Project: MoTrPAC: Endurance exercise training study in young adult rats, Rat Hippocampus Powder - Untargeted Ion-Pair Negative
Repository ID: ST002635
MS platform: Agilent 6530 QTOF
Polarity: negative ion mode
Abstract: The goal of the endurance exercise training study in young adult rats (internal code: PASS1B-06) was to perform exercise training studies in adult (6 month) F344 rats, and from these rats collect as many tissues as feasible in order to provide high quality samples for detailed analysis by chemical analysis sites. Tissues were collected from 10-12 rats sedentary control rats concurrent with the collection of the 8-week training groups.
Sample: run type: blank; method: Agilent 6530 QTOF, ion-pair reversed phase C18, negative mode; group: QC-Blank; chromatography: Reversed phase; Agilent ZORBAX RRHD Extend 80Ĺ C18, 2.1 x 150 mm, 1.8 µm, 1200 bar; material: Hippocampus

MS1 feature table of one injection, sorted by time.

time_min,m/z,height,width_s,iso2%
14.82,744.322,1.2e3,12,-
14.82,568.349,1.2e3,7,-
14.82,511.017,1.0e3,44,-
14.82,1186.024,9.6e2,6,-
14.82,882.615,9.5e2,43,-
14.82,683.947,8.7e2,11,-
14.82,1050.026,8.1e2,10,-
14.82,1013.012,7.4e2,8,-
14.82,869.570,6.9e2,15,-
14.82,974.012,6.5e2,8,-
14.82,940.016,6.4e2,11,-
14.84,1183.222,1.5e3,11,53
14.84,556.282,1.5e3,9,-
14.84,653.300,1.3e3,7,-
14.84,412.164,1.3e3,10,-
14.84,752.073,1.1e3,12,-
14.84,914.273,1.0e3,16,-
14.84,1172.030,9.8e2,9,-
14.84,806.621,9.7e2,36,-
14.84,513.992,9.4e2,51,-
14.84,476.331,8.7e2,12,-
14.84,1190.026,8.5e2,10,-
14.84,618.298,8.4e2,17,-
14.84,1046.280,6.8e2,11,-
14.85,677.999,1.1e3,10,-
14.85,388.180,1.0e3,10,-
14.85,662.119,8.5e2,10,-
14.85,729.640,7.2e2,9,-
14.85,892.001,6.2e2,34,-
14.85,1034.007,6.1e2,7,-
14.87,868.566,1.3e3,36,-
14.87,574.168,1.1e3,13,-
14.87,555.304,1.1e3,36,-
14.87,1092.000,8.7e2,20,-
14.89,495.333,1.3e3,29,-
14.89,630.517,9.5e2,12,-
14.89,552.325,9.3e2,6,-
14.89,1128.339,9.0e2,16,-
14.89,638.984,8.7e2,52,-
14.89,552.369,8.7e2,19,-
14.89,415.353,7.6e2,6,-
14.89,100.934,7.5e2,31,-
14.89,1170.014,7.5e2,11,-
14.90,489.190,1.6e3,14,-
14.90,1175.984,1.5e3,12,-
14.90,621.395,1.0e3,11,-
14.90,659.150,7.7e2,6,-
14.90,1024.003,7.6e2,12,-
14.90,571.193,7.2e2,7,-
14.90,876.328,6.6e2,5,-
14.90,1105.012,6.6e2,16,-
14.90,1144.012,6.3e2,9,-
14.92,844.316,1.7e3,10,-
14.92,435.211,1.5e3,6,-
14.92,1090.988,1.3e3,15,-
14.92,558.298,1.2e3,27,-
14.92,1131.258,1.2e3,12,-
14.92,1176.969,8.8e2,14,-
14.92,630.317,8.1e2,6,-
14.92,706.294,7.7e2,9,-
14.92,1085.231,6.5e2,12,-
14.94,1040.028,1.0e3,16,-
14.94,954.040,9.0e2,17,-
14.94,1088.997,8.8e2,13,-
14.94,807.619,7.9e2,44,-
14.94,63.993,7.5e2,12,-
14.94,944.940,7.4e2,7,-
14.94,508.313,6.4e2,18,-
14.95,340.206,1.3e3,4,-
14.95,467.107,7.5e2,10,-
14.95,482.298,6.3e2,9,-
14.95,870.568,6.3e2,13,-
14.97,626.348,1.2e3,8,-
14.97,860.253,1.1e3,5,-
14.97,516.965,7.2e2,10,-
14.97,1039.227,6.9e2,7,-
14.97,840.184,6.7e2,5,-
14.97,1134.019,6.4e2,8,-
14.97,1094.009,6.0e2,6,-
14.97,722.040,5.9e2,6,-
14.99,690.297,1.7e3,4,-
14.99,585.257,1.1e3,8,-
14.99,945.229,9.9e2,9,-
14.99,115.921,9.8e2,16,-
14.99,1030.205,7.4e2,6,-
15.00,646.234,1.0e3,13,-
15.00,995.979,9.0e2,19,-
15.00,775.273,8.5e2,7,-
15.00,865.588,7.5e2,14,-
15.02,543.311,1.3e3,7,-
15.02,561.259,1.3e3,7,-
15.02,349.207,1.1e3,6,-
15.02,844.520,1.0e3,4,-
15.02,584.350,9.2e2,27,-
15.02,562.930,8.9e2,19,-
15.02,1189.990,8.5e2,12,-
15.02,1132.015,7.4e2,11,-
15.02,1115.181,5.9e2,5,-
15.04,1176.166,1.7e3,10,-
15.04,935.043,8.7e2,13,-
15.04,633.035,7.7e2,30,-
15.04,644.932,6.1e2,11,-
15.05,663.325,1.6e3,7,-
15.05,858.533,1.3e3,6,-
15.05,804.637,7.9e2,26,-
15.05,472.261,6.0e2,12,-
15.07,377.190,1.2e3,13,-
15.07,463.326,8.5e2,15,-
15.07,943.510,7.2e2,6,-
15.07,680.975,7.1e2,34,-
15.07,346.295,6.3e2,10,-
15.09,491.323,1.6e3,39,-
15.09,698.288,1.3e3,5,-
15.09,307.195,1.2e3,9,-
15.09,695.312,1.1e3,6,-
15.09,593.019,8.9e2,26,-
15.09,981.957,6.7e2,8,-
15.09,880.635,6.4e2,12,-
15.10,585.460,7.9e2,13,-
15.10,834.045,7.6e2,22,-
15.10,618.298,7.2e2,12,-
15.10,644.346,7.1e2,13,-
15.10,298.158,6.5e2,8,-
15.12,475.328,1.7e3,44,-
15.12,997.740,1.4e3,10,-
15.12,508.222,9.9e2,5,-
15.12,765.090,9.3e2,16,-
15.12,551.327,8.4e2,20,-
15.12,641.957,6.3e2,21,-
15.14,141.018,1.3e3,5,-
15.14,631.329,8.4e2,18,-
15.15,1188.977,1.6e3,14,-
15.15,402.298,1.2e3,24,-
15.15,457.400,9.5e2,11,-
15.15,954.257,6.3e2,18,-
15.17,367.231,1.1e3,13,-
15.17,850.068,1.0e3,10,-
15.17,476.334,8.1e2,9,-
15.17,631.337,7.9e2,17,-
15.17,492.326,7.0e2,13,-
15.17,669.627,6.2e2,29,-
15.19,706.299,6.3e2,7,-
15.20,913.768,9.8e2,6,-
15.20,919.021,6.5e2,20,-
15.20,1066.933,6.5e2,19,-
15.20,811.999,6.1e2,19,-
15.22,425.259,1.6e3,8,-
15.22,568.317,1.3e3,31,-
15.22,559.955,1.2e3,20,-
15.22,469.282,1.2e3,6,-
15.22,1075.971,1.0e3,8,-
15.22,1080.951,9.3e2,15,-
15.22,543.302,8.1e2,11,-
15.22,598.970,6.8e2,25,-
15.24,498.310,9.4e2,13,-
15.24,910.996,8.5e2,24,-
15.24,382.130,6.6e2,20,-
15.24,552.373,6.3e2,14,-
15.24,1054.695,6.2e2,24,-
15.25,493.340,1.5e3,6,-
15.25,1124.208,1.3e3,16,-
15.25,760.425,1.1e3,6,-
15.25,761.428,1.0e3,5,-
15.25,947.248,7.2e2,4,-
15.25,467.291,6.3e2,15,-
15.27,692.313,1.6e3,10,-
15.27,452.278,1.3e3,9,-
15.27,585.350,6.4e2,10,-
15.27,870.563,6.0e2,25,-
15.29,566.501,1.3e3,7,-
15.29,352.244,8.2e2,17,-
15.29,772.550,7.9e2,7,-
15.30,540.332,1.6e3,5,-
15.30,984.214,1.6e3,11,-
15.30,820.517,1.3e3,12,-
15.30,803.330,1.1e3,8,-
15.30,1108.464,9.8e2,12,-
15.30,891.479,9.3e2,12,-
15.30,834.535,9.2e2,8,-
15.30,989.463,9.0e2,10,-
15.30,394.182,8.9e2,9,-
15.30,556.308,8.9e2,8,-
15.30,391.208,8.1e2,4,-
15.30,555.010,6.0e2,10,-
15.30,1131.680,5.9e2,5,-
15.32,227.202,1.7e3,7,-
15.32,806.502,1.6e3,13,-
15.32,809.280,1.4e3,12,-
15.32,894.254,1.1e3,11,-
15.32,309.206,1.1e3,6,-
15.32,967.422,1.0e3,9,-
15.32,905.495,9.1e2,9,-
15.32,1075.446,7.9e2,13,-
15.32,888.306,7.0e2,6,-
15.32,1061.430,6.5e2,9,-
15.32,811.486,6.0e2,12,-
15.34,806.306,1.5e3,10,-
15.34,1134.656,1.3e3,5,-
15.34,351.220,1.2e3,5,-
15.34,891.281,1.1e3,7,-
